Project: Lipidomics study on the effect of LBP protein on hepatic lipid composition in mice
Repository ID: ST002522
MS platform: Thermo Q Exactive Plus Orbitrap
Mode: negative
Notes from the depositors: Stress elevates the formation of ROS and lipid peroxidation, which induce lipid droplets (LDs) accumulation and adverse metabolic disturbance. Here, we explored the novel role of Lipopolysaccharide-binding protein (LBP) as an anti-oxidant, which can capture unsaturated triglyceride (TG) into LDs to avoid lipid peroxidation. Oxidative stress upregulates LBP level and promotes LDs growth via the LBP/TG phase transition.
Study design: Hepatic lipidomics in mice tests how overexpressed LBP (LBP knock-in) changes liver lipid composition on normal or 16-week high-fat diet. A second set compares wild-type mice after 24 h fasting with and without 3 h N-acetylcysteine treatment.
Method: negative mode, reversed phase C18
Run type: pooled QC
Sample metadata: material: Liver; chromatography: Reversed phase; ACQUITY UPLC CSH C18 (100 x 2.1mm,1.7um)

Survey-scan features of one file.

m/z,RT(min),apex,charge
208.0645,5.85,5.6e5,-
461.1445,5.85,5.6e5,1
909.4909,5.85,5.5e5,1
232.9308,5.85,4.9e5,1
917.5415,5.85,4.8e5,1
362.8752,5.85,4.7e5,1
778.5035,5.85,4.6e5,-
243.0620,5.85,4.4e5,1
378.9183,5.85,4.3e5,-
248.9610,5.85,4.0e5,-
210.3758,5.85,3.8e5,-
390.8703,5.85,3.7e5,1
459.1441,5.85,3.7e5,-
455.1458,5.85,3.4e5,1
665.4276,5.85,3.1e5,-
460.1452,5.85,3.0e5,-
736.5205,5.85,3.0e5,-
375.2724,5.85,2.9e5,-
412.1923,5.85,2.9e5,1
242.9433,5.85,2.9e5,-
446.9056,5.85,2.8e5,-
452.9227,5.85,2.8e5,-
206.9722,5.85,2.7e5,-
639.5386,5.85,2.7e5,-
465.3043,5.85,2.6e5,1
229.9369,5.85,2.6e5,-
500.2782,5.85,2.4e5,1
804.5189,5.85,2.4e5,1
465.3405,5.85,2.2e5,-
538.1850,5.85,2.2e5,1
401.2711,5.85,2.2e5,1
514.8934,5.85,2.2e5,-
664.4610,5.85,2.1e5,1
491.3578,5.85,2.1e5,1
210.6266,5.85,2.0e5,-
325.1843,5.85,2.0e5,-
311.1686,5.85,2.0e5,-
514.2843,5.85,1.9e5,1
339.1999,5.85,1.7e5,-
309.1740,5.85,1.7e5,-
210.3822,5.85,1.5e5,-
786.5075,5.85,1.5e5,1
304.9139,5.85,1.5e5,-
468.2031,5.85,1.4e5,-
582.8811,5.85,1.3e5,-
743.5113,5.85,1.2e5,1
1045.4656,5.85,1.2e5,-
233.9297,5.85,1.2e5,-
616.4623,5.85,1.1e5,-
440.8886,5.85,1.1e5,-
279.0388,5.85,1.1e5,-
386.1937,5.85,1.0e5,-
353.2001,5.85,9.7e4,-
588.8983,5.85,9.6e4,-
829.5044,5.85,9.0e4,-
294.9531,5.85,8.7e4,-
648.4484,5.85,8.5e4,-
576.8652,5.85,8.4e4,-
831.5234,5.85,8.4e4,-
426.1927,5.85,8.2e4,-
477.3411,5.85,8.1e4,-
683.4362,5.85,8.0e4,1
387.1144,5.85,8.0e4,-
402.8849,5.85,7.9e4,-
442.1498,5.85,7.7e4,-
338.1973,5.85,7.7e4,-
428.1872,5.88,1.4e6,1
299.9190,5.88,4.2e5,-
316.9477,5.88,3.7e5,-
524.2782,5.88,3.6e5,1
458.1450,5.88,3.5e5,-
249.9777,5.88,3.1e5,-
901.5459,5.88,2.8e5,1
235.9258,5.88,2.8e5,-
310.9308,5.88,2.4e5,-
418.1585,5.88,2.2e5,1
746.4983,5.88,1.7e5,1
494.3755,5.88,1.6e5,-
394.8910,5.88,1.6e5,-
843.5558,5.88,1.5e5,-
377.2729,5.88,1.5e5,-
520.9102,5.88,1.4e5,-
822.5288,5.88,1.3e5,-
451.1769,5.88,1.3e5,-
362.9408,5.88,1.2e5,-
329.2697,5.88,1.2e5,-
289.0677,5.88,1.2e5,-
730.5032,5.88,1.1e5,1
762.5356,5.88,9.9e4,-
311.2017,5.88,9.5e4,-
815.4873,5.88,9.2e4,1
400.1694,5.88,9.1e4,-
508.8764,5.88,9.1e4,-
439.8881,5.88,8.9e4,-
530.8669,5.88,8.8e4,-
495.2212,5.88,8.7e4,-
464.8785,5.88,8.4e4,-
476.2782,5.88,8.4e4,-
462.8795,5.88,8.4e4,-
854.5161,5.88,8.1e4,1
228.1602,5.88,7.8e4,-
548.3778,5.88,7.6e4,-
796.5119,5.90,3.4e5,1
779.4835,5.90,3.2e5,-
396.8909,5.90,1.6e5,-
643.4167,5.90,1.1e5,1
545.1376,5.90,1.0e5,-
935.5067,5.90,9.5e4,1
226.9657,5.90,8.0e4,-
384.9353,5.92,2.5e5,-
772.5120,5.92,1.9e5,1
741.4709,5.92,1.9e5,1
372.9014,5.92,7.8e4,-
692.4696,5.95,7.6e5,1
676.4745,5.95,3.1e5,1
572.4362,5.95,2.5e5,1
496.2135,5.95,2.5e5,1
718.4844,5.95,2.5e5,1
473.2824,5.95,9.1e4,-
461.3426,5.95,9.1e4,-
484.1606,5.95,8.1e4,-
240.4017,5.95,7.9e4,-
978.5963,5.97,1.3e6,1
493.3723,5.97,4.2e5,-
309.2798,5.97,3.7e5,1
454.2029,5.97,3.0e5,1
425.2004,5.97,1.4e5,-
301.2253,5.97,1.4e5,-
1000.6178,5.97,1.3e5,-
487.1600,5.97,1.3e5,-
702.4908,5.97,1.2e5,1
1029.5939,5.97,1.2e5,-
485.1601,5.97,1.1e5,-
609.4007,5.97,8.8e4,-
430.1762,5.97,8.4e4,-
481.1611,5.97,8.3e4,-
614.4475,5.97,7.7e4,-
885.4908,5.99,1.1e6,1
953.4800,5.99,5.0e5,1
204.3757,5.99,4.1e5,-
1021.4651,5.99,2.6e5,1
204.6265,5.99,2.2e5,-
1637.0159,5.99,2.2e5,-
770.4989,5.99,2.1e5,1
407.2107,5.99,1.9e5,-
204.3818,5.99,1.7e5,2
1075.5832,5.99,1.6e5,1
917.4264,5.99,1.4e5,1
1636.0099,5.99,1.3e5,-
1015.4489,5.99,1.0e5,-
486.1609,5.99,9.6e4,-
204.6326,5.99,9.4e4,-
1089.4521,5.99,8.8e4,-
1083.4350,5.99,8.7e4,-
579.3884,5.99,8.0e4,-
1157.4386,5.99,7.9e4,-
590.4467,6.01,3.1e5,-
947.4605,6.01,1.4e5,1
754.5041,6.01,1.2e5,-
483.3502,6.01,9.0e4,-
875.4611,6.01,9.0e4,-
902.4777,6.01,7.9e4,-
814.5249,6.04,1.0e5,-
619.3101,6.08,4.2e5,1
459.3269,6.08,2.9e5,1
573.3202,6.08,1.8e5,1
730.5040,6.08,1.1e5,1
522.3224,6.08,9.5e4,-
495.3032,6.08,9.4e4,1
672.4493,6.11,1.1e5,1
859.5539,6.11,9.7e4,-
498.4165,6.11,9.3e4,-
765.4252,6.11,7.5e4,1
790.5667,6.13,7.8e5,1
651.4481,6.13,1.8e5,1
1124.3759,6.13,1.2e5,-
830.5197,6.13,1.2e5,-
832.5384,6.15,5.9e5,1
867.5597,6.15,2.4e5,-
900.5258,6.15,1.8e5,-
597.3939,6.15,1.0e5,1
968.5132,6.15,7.6e4,1
743.4872,6.17,4.7e5,1
607.4223,6.17,1.7e5,1
776.4984,6.22,1.9e5,1
435.2206,6.22,8.1e4,1
347.2590,6.24,5.6e5,1
882.5513,6.24,1.6e5,1
610.4458,6.24,1.2e5,1
638.4417,6.24,1.1e5,1
861.4904,6.27,4.2e5,1
929.4781,6.27,1.5e5,1
997.4677,6.27,8.8e4,1
1122.3784,6.27,8.5e4,-
905.5946,6.29,2.4e5,1
895.5650,6.29,1.8e5,1
935.5056,6.29,1.7e5,1
1019.5718,6.29,1.3e5,1
619.4223,6.29,1.2e5,1
843.5186,6.31,9.2e5,1
